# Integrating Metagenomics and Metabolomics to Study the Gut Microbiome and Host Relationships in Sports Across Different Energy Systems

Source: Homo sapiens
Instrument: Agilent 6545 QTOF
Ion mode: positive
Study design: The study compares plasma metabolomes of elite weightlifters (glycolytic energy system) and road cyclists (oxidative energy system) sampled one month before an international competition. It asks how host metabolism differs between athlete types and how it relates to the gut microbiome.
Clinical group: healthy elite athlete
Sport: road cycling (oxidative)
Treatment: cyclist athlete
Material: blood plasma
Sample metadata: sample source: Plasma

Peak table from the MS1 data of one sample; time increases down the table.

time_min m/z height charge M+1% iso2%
13.51 149.096 2.2e3 - - -
13.51 355.070 2.1e3 - - -
13.51 97.065 1.9e3 - - -
13.51 886.509 1.7e3 - - -
13.51 672.295 1.7e3 - - -
13.51 468.419 1.5e3 - - -
13.51 865.499 1.3e3 - - -
13.53 787.658 4.2e3 - - -
13.53 688.522 3.6e3 1 42 -
13.53 287.223 2.3e3 - - -
13.53 245.176 1.8e3 - - -
13.53 81.070 1.7e3 - - -
13.53 101.060 1.5e3 - - -
13.53 102.954 1.3e3 - - -
13.53 864.508 1.3e3 - - -
13.54 77.941 5.4e3 - - -
13.54 467.374 1.6e3 - - -
13.56 505.351 7.7e3 1 43 -
13.56 223.169 4.4e3 - - -
13.56 644.495 4.2e3 1 42 -
13.56 228.233 4.0e3 - - -
13.56 282.279 2.8e3 - - -
13.56 468.345 2.6e3 - - -
13.56 648.469 1.8e3 1 42 -
13.56 429.337 1.4e3 - - -
13.58 277.216 1.6e3 - - -
13.58 636.424 1.5e3 - - -
13.59 199.170 4.8e3 - - -
13.59 466.359 3.1e3 - - -
13.59 579.220 2.6e3 - - -
13.59 692.495 2.2e3 1 40 -
13.59 118.967 2.2e3 - - -
13.59 386.382 2.1e3 - - -
13.61 600.470 4.6e3 1 36 -
13.61 450.319 2.3e3 - - -
13.61 344.317 1.8e3 - - -
13.61 105.034 1.7e3 - - -
13.61 150.026 1.6e3 - - -
13.61 121.073 1.4e3 - - -
13.63 552.402 3.9e3 1 33 -
13.63 602.931 1.8e3 - - -
13.63 781.611 1.4e3 - - -
13.63 602.430 1.4e3 - - -
13.63 158.154 1.4e3 - - -
13.64 574.265 2.2e3 1 46 -
13.64 889.528 1.8e3 - - -
13.64 222.113 1.7e3 - - -
13.64 163.075 1.7e3 - - -
13.64 150.112 1.6e3 - - -
13.66 556.443 6.1e3 1 44 -
13.66 406.330 2.6e3 - - -
13.66 585.373 1.4e3 - - -
13.66 161.096 1.3e3 - - -
13.67 532.374 4.5e3 1 47 -
13.67 413.306 2.0e3 - - -
13.67 824.569 1.9e3 - - -
13.69 512.413 7.0e3 1 43 -
13.69 580.418 3.1e3 2 56 -
13.69 530.359 2.7e3 - - -
13.69 604.442 1.9e3 - - -
13.69 593.473 1.5e3 - - -
13.69 495.391 1.3e3 - - -
13.71 521.421 9.5e3 - - -
13.71 561.416 2.7e3 - - -
13.71 396.457 1.5e3 - - -
13.71 886.518 1.3e3 - - -
13.71 798.612 1.3e3 - - -
13.72 468.390 5.6e3 1 28 -
13.72 399.326 4.4e3 - - -
13.72 558.404 3.9e3 2 56 -
13.72 129.018 3.5e3 - - -
13.72 425.215 3.4e3 - - -
13.72 139.003 2.8e3 - - -
13.72 111.008 2.5e3 - - -
13.72 228.269 1.9e3 - - -
13.72 451.365 1.9e3 - - -
13.72 361.224 1.8e3 - - -
13.72 163.148 1.8e3 - - -
13.72 481.372 1.7e3 - - -
13.74 376.319 9.6e3 1 25 -
13.74 481.352 6.2e3 - - -
13.74 339.272 2.4e3 - - -
13.74 96.938 1.9e3 - - -
13.74 858.493 1.3e3 - - -
13.76 538.388 6.8e3 1 37 -
13.76 407.337 4.9e3 - - -
13.76 424.364 4.5e3 1 36 -
13.76 319.299 4.2e3 - - -
13.76 479.371 4.1e3 - - -
13.76 568.459 2.8e3 - - -
13.76 502.330 1.4e3 - - -
13.76 812.563 1.4e3 - - -
13.77 363.312 7.7e3 1 25 -
13.77 319.285 4.9e3 - - -
13.77 407.336 3.6e3 - - -
13.77 536.391 3.3e3 2 69 -
13.77 297.242 2.6e3 - - -
13.77 195.122 1.9e3 - - -
13.77 341.266 1.7e3 - - -
13.77 352.320 1.3e3 - - -
13.77 161.132 1.3e3 - - -
13.77 725.557 1.3e3 - - -
13.79 386.233 7.0e3 - - -
13.79 107.049 4.4e3 - - -
13.79 391.189 2.6e3 - - -
13.79 816.640 2.1e3 - - -
13.79 177.128 2.1e3 - - -
13.79 445.332 1.9e3 - - -
13.79 817.592 1.7e3 - - -
13.79 205.123 1.6e3 - - -
13.79 71.086 1.6e3 - - -
13.79 825.561 1.5e3 - - -
13.79 865.488 1.5e3 - - -
13.81 514.378 2.8e3 - - -
13.81 907.491 1.9e3 - - -
13.82 492.361 2.1e3 - - -
13.82 921.456 1.9e3 - - -
13.82 745.555 1.3e3 - - -
13.84 905.481 4.7e3 - - -
13.84 93.956 2.3e3 - - -
13.84 864.487 1.8e3 - - -
13.84 560.415 1.5e3 - - -
13.84 890.527 1.5e3 - - -
13.86 456.406 8.3e3 1 34 -
13.86 281.248 5.6e3 - - -
13.86 388.394 5.2e3 1 34 -
13.86 794.527 2.3e3 - - -
13.86 263.237 2.1e3 - - -
13.86 114.091 1.3e3 - - -
13.86 821.588 1.3e3 - - -
13.86 593.477 1.3e3 - - -
13.87 507.366 5.7e3 - - -
13.87 485.382 2.1e3 - - -
13.87 502.322 2.1e3 - - -
13.87 706.594 1.5e3 - - -
13.87 924.481 1.3e3 - - -
13.89 507.273 6.6e3 1 30 -
13.89 133.101 6.3e3 - - -
13.89 224.128 4.0e3 - - -
13.89 930.493 2.2e3 - - -
13.89 189.112 2.2e3 - - -
13.89 84.946 1.8e3 - - -
13.89 922.463 1.6e3 - - -
13.89 475.339 1.5e3 - - -
13.89 389.342 1.4e3 - - -
13.89 337.168 1.3e3 - - -
13.91 485.323 3.0e3 - - -
13.91 383.205 2.3e3 - - -
13.91 467.372 2.1e3 - - -
13.91 576.401 2.1e3 - - -
13.91 924.488 1.6e3 - - -
13.91 503.316 1.5e3 - - -
13.91 437.193 1.5e3 - - -
13.91 165.091 1.4e3 - - -
13.92 465.358 4.9e3 1 34 -
13.92 447.347 4.6e3 1 41 -
13.92 531.365 3.2e3 1 33 -
13.92 483.371 1.9e3 - - -
13.92 87.937 1.7e3 - - -
13.92 750.502 1.5e3 - - -
13.92 815.632 1.4e3 - - -
13.94 273.185 3.6e3 - - -
13.94 824.558 2.6e3 - - -
13.94 249.184 2.0e3 - - -
13.96 619.492 4.0e3 1 49 -
13.96 479.371 2.2e3 - - -
13.96 482.420 2.1e3 - - -
13.96 536.166 1.8e3 - - -
13.96 62.929 1.8e3 - - -
13.96 449.325 1.5e3 - - -
13.96 101.060 1.4e3 - - -
13.96 473.363 1.4e3 - - -
13.96 773.651 1.3e3 - - -
13.96 878.486 1.3e3 - - -
13.97 909.512 2.7e3 - - -
13.97 534.392 1.5e3 - - -
13.97 121.040 1.4e3 - - -
13.97 651.467 1.3e3 - - -
13.97 890.534 1.3e3 - - -
13.99 882.493 4.9e3 - - -
13.99 706.474 2.4e3 1 54 -
13.99 797.588 1.9e3 - - -
13.99 861.505 1.5e3 - - -
13.99 779.540 1.5e3 - - -
13.99 821.621 1.4e3 - - -
13.99 890.508 1.3e3 - - -
13.99 441.298 1.3e3 - - -
13.99 812.549 1.3e3 - - -
14.00 450.319 4.8e3 - - -
14.00 428.337 3.7e3 - - -
14.00 501.393 3.0e3 - - -
14.00 717.556 2.3e3 - - -
14.00 386.399 2.3e3 - - -
14.00 920.453 2.3e3 - - -
14.00 429.337 2.0e3 - - -
14.00 104.107 1.4e3 - - -
14.00 819.610 1.4e3 - - -
14.00 922.456 1.4e3 - - -
14.00 719.538 1.4e3 - - -
14.00 558.387 1.3e3 - - -
14.00 896.452 1.3e3 - - -
14.02 650.440 3.1e3 1 31 -
14.02 115.964 1.7e3 - - -
14.02 150.027 1.5e3 - - -
14.02 584.489 1.4e3 - - -
14.02 781.610 1.3e3 - - -
14.04 504.345 2.2e3 - - -
14.04 222.113 1.4e3 - - -
14.04 118.122 1.4e3 - - -
14.05 487.338 9.8e3 1 19 -
14.05 109.065 9.0e3 - - -
14.05 129.091 8.5e3 - - -
14.05 107.085 7.4e3 - - -
14.05 169.086 6.9e3 - - -
14.05 587.215 6.4e3 - - -
14.05 81.070 6.0e3 - - -
14.05 77.039 5.8e3 - - -
14.05 135.080 5.3e3 - - -
14.05 87.081 5.2e3 - - -
14.05 99.081 5.1e3 - - -
14.05 117.054 4.9e3 - - -
14.05 117.070 4.7e3 - - -
14.05 251.128 4.6e3 - - -
14.05 85.028 4.5e3 - - -
14.05 120.057 4.5e3 - - -
14.05 187.097 4.4e3 - - -
14.05 141.091 4.2e3 - - -
14.05 57.034 4.2e3 - - -
14.05 333.170 4.1e3 - - -
14.05 194.118 4.1e3 - - -
14.05 103.039 3.9e3 - - -
14.05 99.044 3.8e3 - - -
14.05 187.112 3.4e3 - - -
14.05 625.397 3.4e3 - - -
14.05 91.055 3.3e3 - - -
14.05 123.080 3.2e3 - - -
14.05 93.070 3.2e3 - - -
14.05 103.075 3.2e3 - - -
14.05 544.362 3.2e3 - - -
14.05 115.075 3.1e3 - - -
14.05 83.086 3.0e3 - - -
14.05 662.448 3.0e3 1 56 -
14.05 134.127 2.9e3 - - -
14.05 60.045 2.8e3 - - -
14.05 335.186 2.7e3 - - -
14.05 73.028 2.7e3 - - -
14.05 79.054 2.5e3 - - -
14.05 543.345 2.4e3 - - -
14.05 55.054 2.2e3 - - -
14.05 97.101 2.2e3 - - -
14.05 102.091 2.1e3 - - -
14.05 67.054 1.6e3 - - -
14.05 370.333 1.5e3 - - -
14.07 217.159 4.1e3 - - -
14.07 57.070 3.9e3 - - -
14.07 97.065 3.3e3 - - -
14.07 150.112 2.8e3 - - -
14.07 221.117 2.2e3 - - -
14.09 117.091 1.9e3 - - -
14.09 141.114 1.8e3 - - -
14.10 281.052 8.9e3 - - -
14.10 297.083 8.8e3 - - -
14.10 371.102 5.5e3 - - -
14.10 746.568 4.3e3 - - -
14.10 85.942 4.0e3 - - -
14.10 149.045 2.9e3 - - -
14.10 520.313 2.0e3 - - -
14.12 100.957 6.7e3 - - -
14.12 618.422 2.4e3 - - -
14.12 415.321 1.8e3 - - -
14.12 309.204 1.8e3 - - -
14.12 466.361 1.8e3 - - -
14.12 702.565 1.5e3 - - -
14.14 281.248 7.1e3 - - -
14.14 478.330 4.2e3 - - -
14.14 116.972 4.1e3 - - -
14.14 431.353 3.9e3 - - -
14.14 702.538 3.6e3 - - -
14.14 886.502 2.1e3 - - -
14.14 338.362 1.9e3 - - -
14.14 450.366 1.6e3 - - -
14.14 459.306 1.3e3 - - -
14.17 121.064 5.2e3 - - -
14.17 344.262 4.9e3 - - -
14.17 251.200 1.4e3 - - -
14.19 374.304 8.4e3 1 26 -
14.19 658.510 4.1e3 1 42 -
14.19 251.047 4.0e3 - - -
14.19 281.154 3.3e3 - - -
14.19 574.396 2.3e3 - - -
14.19 549.412 2.0e3 - - -
14.19 725.530 1.6e3 - - -
14.19 410.348 1.4e3 - - -
14.20 335.295 9.5e3 1 23 -
14.20 297.083 9.0e3 - - -
14.20 281.051 8.4e3 - - -
14.20 407.352 7.3e3 - - -
14.20 389.342 7.0e3 - - -
14.20 371.102 5.6e3 - - -
14.20 225.043 5.0e3 - - -
14.20 445.120 4.2e3 - - -
14.20 352.340 3.8e3 - - -
14.20 207.033 3.5e3 - - -
14.20 575.394 3.4e3 - - -
14.20 425.363 3.3e3 - - -
14.20 355.070 2.8e3 - - -
14.20 277.216 2.4e3 - - -
14.20 249.185 1.8e3 - - -
14.20 823.523 1.6e3 - - -
14.20 121.072 1.6e3 - - -
14.20 424.364 1.5e3 - - -
14.20 212.238 1.5e3 - - -
14.20 163.075 1.4e3 - - -
14.22 335.152 5.3e3 - - -
14.22 541.388 5.2e3 - - -
14.22 614.485 4.2e3 1 37 -
14.22 519.405 2.8e3 - - -
14.22 135.117 2.5e3 - - -
14.22 831.620 2.3e3 - - -
14.22 87.936 2.3e3 - - -
14.22 163.149 1.7e3 - - -
14.22 822.596 1.5e3 - - -
14.22 706.594 1.5e3 - - -
14.22 821.618 1.5e3 - - -
14.22 571.461 1.4e3 - - -
14.22 486.341 1.3e3 - - -
14.22 798.654 1.3e3 - - -
14.24 678.506 2.7e3 1 50 -
14.24 123.117 2.4e3 - - -
14.24 725.557 2.2e3 - - -
14.24 812.554 1.8e3 - - -
14.24 773.653 1.6e3 - - -
14.24 771.642 1.5e3 - - -
14.25 400.249 5.9e3 - - -
14.25 405.205 2.5e3 - - -
14.25 864.496 2.1e3 - - -
14.25 205.122 1.9e3 - - -
14.25 557.380 1.9e3 - - -
14.25 177.128 1.8e3 - - -
14.25 339.270 1.7e3 - - -
14.25 791.625 1.6e3 - - -
14.27 530.369 2.0e3 - - -
14.27 57.070 1.8e3 - - -
14.27 121.040 1.6e3 - - -
14.27 861.505 1.6e3 - - -
14.27 524.397 1.3e3 - - -
14.27 349.295 1.3e3 - - -
14.29 507.366 7.7e3 - - -
14.29 570.458 4.7e3 - - -
14.29 314.270 3.6e3 - - -
14.29 263.238 2.4e3 - - -
14.29 536.166 1.9e3 - - -
14.29 433.368 1.7e3 - - -
14.29 504.341 1.3e3 - - -
14.30 403.358 7.6e3 1 37 -
14.30 509.382 7.1e3 1 33 -
14.30 387.311 6.6e3 - - -
14.30 326.306 6.2e3 - - -
14.30 728.588 2.3e3 - - -
14.30 848.596 2.2e3 - - -
14.30 235.206 2.1e3 - - -
14.30 313.275 2.1e3 - - -
14.30 415.357 1.7e3 - - -
14.30 431.392 1.4e3 - - -
14.30 865.492 1.3e3 - - -
14.32 904.478 8.3e3 - - -
14.32 526.432 5.9e3 1 28 -
14.32 619.491 3.1e3 - - -
14.32 515.371 2.7e3 - - -
14.32 283.263 2.1e3 - - -
14.32 548.523 2.0e3 - - -
14.32 463.341 1.9e3 - - -
14.32 132.102 1.6e3 - - -
14.32 579.499 1.4e3 - - -
14.32 916.514 1.4e3 - - -
14.34 556.443 1.5e3 - - -
14.35 886.516 1.6e3 - - -
14.35 922.460 1.6e3 - - -
14.37 568.429 3.9e3 - - -
14.37 482.406 3.7e3 - - -
14.37 450.319 3.0e3 - - -
14.37 428.337 2.8e3 - - -
14.37 475.341 2.4e3 - - -
14.37 569.432 2.4e3 - - -
14.37 483.409 2.0e3 - - -
14.37 923.493 1.6e3 - - -
14.37 599.503 1.3e3 - - -
14.38 905.482 5.1e3 - - -
14.38 823.537 2.3e3 - - -
14.38 435.347 2.3e3 - - -
14.38 826.566 1.7e3 - - -
14.38 743.630 1.6e3 - - -
14.38 803.537 1.5e3 - - -
14.40 326.163 6.9e3 - - -
14.40 732.607 6.6e3 - - -
14.40 285.136 5.9e3 - - -
14.40 337.202 5.4e3 - - -
14.40 547.520 4.7e3 - - -
14.40 773.619 3.1e3 - - -
14.40 461.325 3.0e3 - - -
